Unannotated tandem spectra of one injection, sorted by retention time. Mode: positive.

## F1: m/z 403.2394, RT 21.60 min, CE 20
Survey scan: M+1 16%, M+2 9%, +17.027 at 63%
M/Z Intensity
65.0740 8
132.9660 29
149.0591 26
180.2014 8
184.8603 31
196.0158 32
222.9242 8
233.0499 8
236.1409 8
285.9380 31
314.8757 8
354.9488 21
372.2760 8
389.4520 8
392.0120 8
403.2394 100

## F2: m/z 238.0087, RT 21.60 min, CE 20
M/Z Intensity
40.9702 19
45.0328 100
45.0405 36
46.0365 26
55.9322 16
58.0746 4
59.0485 12
71.9387 7
112.9874 17
119.3974 3
130.9726 19
147.9809 14
149.9551 16
151.9730 16
153.2365 3
153.7915 3
160.9543 27
163.0869 3
164.9813 27
167.0227 15
177.1239 16
181.7195 3
185.0783 3
194.4613 3
210.8818 15
230.5756 3
230.7283 3

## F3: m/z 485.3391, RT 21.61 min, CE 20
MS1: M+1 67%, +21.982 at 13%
M/Z Intensity
45.0361 100
47.0024 6
85.0999 28
121.0625 22
133.0833 39
135.0928 33
195.0832 8
210.9633 25
221.1495 24
247.1994 28
253.7357 6
265.7921 15
267.9135 6
279.1588 24
301.2843 6
315.1817 21
316.8668 21
319.3567 6
362.4016 6
365.8904 40
373.9463 20
382.8143 12
392.9154 18

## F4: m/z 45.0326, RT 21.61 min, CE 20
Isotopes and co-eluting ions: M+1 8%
M/Z Intensity
42.0458 100

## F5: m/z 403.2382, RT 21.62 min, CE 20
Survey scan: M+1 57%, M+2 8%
M/Z Intensity
48.9257 7
71.9274 21
85.9751 7
131.9804 25
134.8355 7
176.1211 7
201.8239 7
227.9530 7
236.8470 21
239.0578 7
287.0680 25
318.7809 23
386.8145 23
397.9532 7
399.7101 22
403.2411 100

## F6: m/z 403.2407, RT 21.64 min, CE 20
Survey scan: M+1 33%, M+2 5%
M/Z Intensity
54.0051 39
92.1128 5
129.1586 5
182.0942 18
193.1725 5
227.1350 20
251.8810 20
267.8598 16
302.9568 12
306.7405 5
313.8451 14
385.3932 5
388.7637 5
395.7051 5
403.2417 100

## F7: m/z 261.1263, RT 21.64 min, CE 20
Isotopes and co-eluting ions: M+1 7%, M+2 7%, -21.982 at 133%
M/Z Intensity
43.0629 17
55.0527 65
56.9452 79
103.9420 60
113.9620 85
123.9534 17
141.9613 58
146.9599 77
151.9347 37
167.9601 17
172.0172 67
177.9549 83
195.8912 46
200.1839 17
200.9695 100
261.1274 94

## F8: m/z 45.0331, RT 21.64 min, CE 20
M/Z Intensity
40.2952 100

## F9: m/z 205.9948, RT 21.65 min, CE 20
M/Z Intensity
44.6533 35
50.5138 35
56.9626 58
62.9352 100
64.1026 35
73.7123 65
122.5575 35
180.2310 35
189.5309 35

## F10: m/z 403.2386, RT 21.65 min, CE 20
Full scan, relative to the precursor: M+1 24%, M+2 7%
M/Z Intensity
95.9087 16
96.8546 16
159.9866 16
178.9628 56
201.8686 100
202.9347 67
204.9440 18
207.8247 93
229.1030 16
252.1359 16
321.7990 47
347.7042 16
353.2920 16
403.2401 65

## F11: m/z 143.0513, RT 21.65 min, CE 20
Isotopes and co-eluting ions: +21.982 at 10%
M/Z Intensity
53.9377 29
55.9337 18
56.9403 100
56.9993 6
104.0269 6
130.9762 6

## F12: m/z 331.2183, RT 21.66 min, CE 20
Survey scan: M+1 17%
M/Z Intensity
43.0533 36
55.9330 53
72.0872 17
103.0062 21
113.9635 20
114.9570 24
132.8992 18
136.8285 4
150.9107 19
160.9040 16
166.9303 26
177.9883 24
178.9188 37
182.8996 21
191.9923 17
192.8734 17
201.9196 22
218.8649 9
224.8869 11
225.9547 13
226.9646 18
245.1860 16
246.9568 13
248.2576 4
319.8034 4
331.2221 100

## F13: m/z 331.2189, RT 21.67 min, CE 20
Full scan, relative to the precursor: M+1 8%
M/Z Intensity
41.0369 29
55.9339 90
58.0022 8
61.0380 36
95.9025 8
98.8821 8
101.9611 19
113.9568 43
119.8581 8
130.9772 85
131.0000 35
132.9027 100
147.9803 20
148.9875 23
165.9013 40
174.0293 50
177.8609 23
188.2003 8
190.9948 29
198.9270 32
208.9532 13
209.9603 46
214.0684 8
229.9314 28
241.9511 29
244.9754 36
311.8629 23
331.2196 54

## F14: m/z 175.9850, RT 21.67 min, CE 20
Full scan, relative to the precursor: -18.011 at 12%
M/Z Intensity
44.9913 36
46.0419 9
55.9333 21
56.9647 100
87.0350 9
112.8602 9
126.0657 9

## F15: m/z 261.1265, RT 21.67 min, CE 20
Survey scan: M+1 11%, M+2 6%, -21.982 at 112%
M/Z Intensity
55.9335 59
56.0237 95
88.0629 12
96.9874 62
129.0558 18
130.9764 40
131.9821 47
135.9422 67
154.0567 12
159.9671 26
172.0154 59
177.8652 16
179.0004 49
185.9834 52
186.1361 12
188.9302 38
243.0746 12
261.1256 100

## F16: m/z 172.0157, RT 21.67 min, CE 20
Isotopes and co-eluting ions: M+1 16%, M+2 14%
M/Z Intensity
42.0193 100
59.1582 100
61.9750 100
95.8579 100

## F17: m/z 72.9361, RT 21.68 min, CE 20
M/Z Intensity
55.9332 100
56.5297 6
56.6953 3
59.3240 3
62.4113 3
72.9364 30

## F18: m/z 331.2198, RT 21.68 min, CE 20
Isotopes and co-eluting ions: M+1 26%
M/Z Intensity
40.9142 9
45.9396 9
55.9324 23
69.0377 9
72.9346 36
85.9562 9
87.9713 17
105.9477 53
109.1029 46
130.9749 56
132.9660 23
133.9031 49
149.9196 37
150.9129 19
155.0434 9
165.0195 9
165.9013 39
165.9901 100
174.0329 31
177.9094 39
187.9937 39
201.9219 25
201.9695 50
202.9259 30
209.9549 12
228.9816 43
298.0656 10
331.2165 39

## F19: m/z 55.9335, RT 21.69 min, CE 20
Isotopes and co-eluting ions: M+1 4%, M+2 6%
M/Z Intensity
55.9338 100

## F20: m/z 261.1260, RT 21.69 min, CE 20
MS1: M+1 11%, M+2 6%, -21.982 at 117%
M/Z Intensity
72.9374 44
97.9663 50
113.9600 26
117.9932 10
136.9518 62
141.9553 65
149.9968 10
158.9726 48
161.9909 38
165.9513 62
167.9698 78
177.8604 51
178.9963 36
188.9363 15
200.0416 10
205.0098 48
261.1296 100

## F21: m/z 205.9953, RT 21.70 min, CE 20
M/Z Intensity
55.5766 23
56.9632 95
84.3997 23
86.7273 23
86.8298 23
115.3719 23
132.9644 100
161.2255 23
164.2652 23
189.5006 23

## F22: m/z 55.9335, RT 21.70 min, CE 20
M/Z Intensity
55.9333 100

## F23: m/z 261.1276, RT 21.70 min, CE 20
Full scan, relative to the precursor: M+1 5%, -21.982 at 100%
M/Z Intensity
48.0197 12
51.9382 44
55.9346 44
60.0548 84
70.9564 38
72.9368 49
84.0449 53
92.0916 12
116.9983 12
133.0624 27
141.9573 51
185.0188 42
199.9258 100
205.0802 13
217.1262 12
253.8764 32
261.1249 71

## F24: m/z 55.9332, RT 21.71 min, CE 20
M/Z Intensity
44.4833 3
55.9341 100

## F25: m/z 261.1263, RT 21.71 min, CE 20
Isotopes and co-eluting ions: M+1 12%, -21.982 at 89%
M/Z Intensity
44.0110 36
45.0441 70
51.9399 37
56.9407 74
57.0696 100
60.9793 13
72.0599 16
72.9364 89
100.9294 43
118.9440 41
135.9436 56
141.9556 87
143.8570 40
200.0727 13
203.9321 57
239.9286 13
261.1243 96

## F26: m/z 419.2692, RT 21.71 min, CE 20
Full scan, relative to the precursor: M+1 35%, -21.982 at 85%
M/Z Intensity
53.9378 16
81.8704 4
150.0242 14
161.8685 19
167.0813 4
178.8158 4
186.8833 14
217.8367 4
229.9149 6
255.1169 12
265.8133 4
269.9813 17
271.8641 4
275.8619 11
300.8540 15
316.0006 4
318.9133 11
331.0536 4
342.8882 24
350.7382 4
357.9448 10
377.8803 15
382.8972 17
388.3362 4
408.4562 4
419.2693 100

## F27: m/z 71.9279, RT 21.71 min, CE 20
M/Z Intensity
53.9401 15
55.9327 100
62.5207 4
68.6321 4
71.9259 18

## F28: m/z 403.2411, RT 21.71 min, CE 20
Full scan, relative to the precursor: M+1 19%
M/Z Intensity
117.9011 9
141.9311 9
207.1065 18
218.8991 39
238.7615 9
243.0353 9
268.9506 34
281.8590 9
307.1163 9
325.9125 29
330.8949 17
369.8751 9
403.2422 100

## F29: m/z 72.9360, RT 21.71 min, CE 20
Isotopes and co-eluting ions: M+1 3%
M/Z Intensity
50.7576 2
55.9339 100
56.9343 9
64.8612 2
71.2597 2
72.9365 20

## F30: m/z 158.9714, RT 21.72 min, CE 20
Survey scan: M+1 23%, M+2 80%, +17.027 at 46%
M/Z Intensity
54.9390 28
55.9332 100
56.9428 94
59.0492 47
70.9613 67
71.9286 62
72.9569 53
75.9078 9
131.9926 9

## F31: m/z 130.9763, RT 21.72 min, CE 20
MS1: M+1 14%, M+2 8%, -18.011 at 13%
M/Z Intensity
44.9900 11
55.9344 100
56.9631 52
57.9160 11
72.9369 49
83.9714 11
124.8650 11

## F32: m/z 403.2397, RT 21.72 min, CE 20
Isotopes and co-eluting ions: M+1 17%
M/Z Intensity
174.9900 31
203.8661 38
218.8997 36
229.2220 7
251.9113 7
276.3240 45
282.8938 33
286.7886 25
296.3260 7
353.1915 7
400.0441 7
403.2409 100

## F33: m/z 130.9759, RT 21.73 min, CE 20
M/Z Intensity
42.2091 10
44.6974 10
49.6706 10
54.3833 10
55.9334 100
56.9641 48
93.1611 10
108.0274 10
112.1666 10
112.4331 10
114.3713 10

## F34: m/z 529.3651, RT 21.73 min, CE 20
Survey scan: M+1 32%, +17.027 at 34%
M/Z Intensity
45.0352 100
55.9334 58
61.0384 51
71.0831 91
122.0395 13
132.0933 40
175.1438 69
245.8662 13
268.8172 52
291.2268 64
295.1854 40
302.8714 13
309.8139 64
313.2629 13
331.8090 13
336.2553 51
349.8609 60
359.2041 90
370.2409 13
386.2203 60
403.2251 42
416.8329 34
426.8516 40
432.2547 13
462.2523 13
501.8526 13
502.1061 13

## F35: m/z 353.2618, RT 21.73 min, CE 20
M/Z Intensity
42.9248 15
45.0330 100
59.0446 15
84.9349 15
98.0835 15
110.9699 75
128.8712 64
154.9902 54
171.8977 42
188.1680 15
189.8902 51
197.8909 61
249.8921 58
324.7694 15

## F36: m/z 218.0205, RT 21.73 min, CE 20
M/Z Intensity
42.0415 11
53.0389 11
54.9437 11
55.9338 35
55.9407 12
56.4329 3
56.9053 7
56.9407 100
57.0335 24
59.0582 12
70.9563 13
72.9355 11
72.9432 5
74.0571 8
74.9534 12
100.9674 26
112.4231 3
114.9567 13
114.9820 16
118.9411 34
130.9747 13
135.9423 11
136.9484 20
144.9565 7
158.9723 13
160.9617 9
176.9804 32
182.8612 3

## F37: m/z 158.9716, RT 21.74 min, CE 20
M/Z Intensity
47.9903 6
55.9328 67
56.9411 100
59.0481 32
70.9572 21
92.8670 6
142.9741 6

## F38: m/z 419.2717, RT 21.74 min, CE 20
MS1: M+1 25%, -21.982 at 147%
M/Z Intensity
168.9617 29
172.9959 7
187.9804 7
188.9125 7
193.9707 7
212.9615 33
260.9205 28
273.9308 7
293.7721 7
340.7316 35
341.0628 7
358.1540 21
365.7184 7
400.8784 23
419.2673 100

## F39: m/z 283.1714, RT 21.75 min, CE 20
M/Z Intensity
42.4279 10
43.0533 100
45.0324 69
46.0347 52
50.9527 10
55.0063 10
55.0530 52
57.0724 54
69.0559 10
72.7534 10
74.9251 10
81.6516 10
87.0452 10
91.0748 10
134.9269 46
161.9683 43
168.1760 49
180.0031 60
188.4721 10
196.4104 51
208.1108 11
222.4336 56

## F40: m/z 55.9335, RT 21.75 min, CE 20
M/Z Intensity
40.5190 1
55.9336 100

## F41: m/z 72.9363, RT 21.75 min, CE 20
M/Z Intensity
47.0962 5
48.0055 5
55.9338 100
72.9356 10

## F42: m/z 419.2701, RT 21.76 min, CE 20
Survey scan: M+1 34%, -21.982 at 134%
M/Z Intensity
76.0366 8
93.9166 8
119.0970 8
170.0975 8
238.1983 8
263.9074 17
290.7010 8
297.9355 37
323.3208 8
333.2395 30
339.8789 19
359.8355 21
360.2239 32
419.2693 100

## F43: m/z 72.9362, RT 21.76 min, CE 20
M/Z Intensity
55.9341 100
60.0976 6

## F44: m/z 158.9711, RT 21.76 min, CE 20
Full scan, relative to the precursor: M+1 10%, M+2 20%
M/Z Intensity
41.9481 5
43.0167 29
55.9346 51
56.9419 100
72.9251 5
72.9419 11
78.0118 5
78.9112 5
124.1039 5

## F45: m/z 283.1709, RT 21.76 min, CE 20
M/Z Intensity
40.1118 12
41.0387 95
43.6580 12
44.0139 68
45.0070 58
45.0336 100
57.0697 62
67.0518 62
69.0691 58
92.9019 12
107.0824 47
145.4163 12
148.9443 49
163.4082 12
187.5971 12
188.0580 12
225.8034 12
257.3587 12

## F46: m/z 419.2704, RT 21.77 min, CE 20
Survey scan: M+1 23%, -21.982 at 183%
M/Z Intensity
61.0382 100
78.1118 16
132.0649 16
146.9863 61
177.8508 77
213.8984 59
224.9752 16
285.2653 57
307.2692 16
308.3281 16
315.1016 52
327.9048 59
341.7540 16
413.9380 16
419.2726 86

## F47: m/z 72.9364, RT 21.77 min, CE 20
M/Z Intensity
55.9337 100
57.9340 29
64.2197 6
69.5584 6
72.9375 77

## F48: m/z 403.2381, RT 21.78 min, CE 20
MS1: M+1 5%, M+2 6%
M/Z Intensity
45.0331 53
51.9787 12
64.8865 12
80.8836 12
98.9322 12
117.1054 12
133.8409 12
158.9092 71
185.7824 12
208.8574 12
213.8819 67
240.8448 40
246.8138 41
252.0112 18
275.7783 12
288.3503 12
293.9312 44
309.0350 12
328.9301 72
353.8446 54
360.8176 12
403.2362 100

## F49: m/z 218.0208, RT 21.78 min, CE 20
M/Z Intensity
41.0381 27
43.0541 30
55.9329 19
55.9425 19
56.9413 100
57.9427 20
69.0309 21
69.9325 25
70.9563 23
72.9371 22
74.9512 17
86.9794 8
90.9458 16
100.9307 13
100.9669 36
114.9835 12
115.3053 8
130.9763 20
134.9557 12
136.9496 39
144.9539 22
145.7797 6
148.9842 28
158.9724 8
176.9798 28

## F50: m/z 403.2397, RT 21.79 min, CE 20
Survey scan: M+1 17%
M/Z Intensity
55.0063 19
55.0249 19
57.9280 19
71.0793 19
129.8991 19
136.8322 19
147.0013 100
151.8427 19
203.8183 19
236.0492 19
240.0528 19
315.8743 67
316.7135 19
327.9268 52
355.6771 19
396.4746 19
403.2442 48

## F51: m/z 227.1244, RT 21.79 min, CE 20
M/Z Intensity
56.9670 69
71.0465 56
104.0205 13
112.0601 13
169.9237 100
193.9882 13
200.0927 13

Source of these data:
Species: Homo sapiens
Acquired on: Bruker TIMS tof MS
Extract: FASP filtrate
Material: urine
Sample: factor: Metabolite peak Area; chromatography: Reversed phase; Bruker Intensity Solo 1.8 C18-2 (2.1 × 100 mm 1.8 μm 90 Å); sample source: Urine
Dataset: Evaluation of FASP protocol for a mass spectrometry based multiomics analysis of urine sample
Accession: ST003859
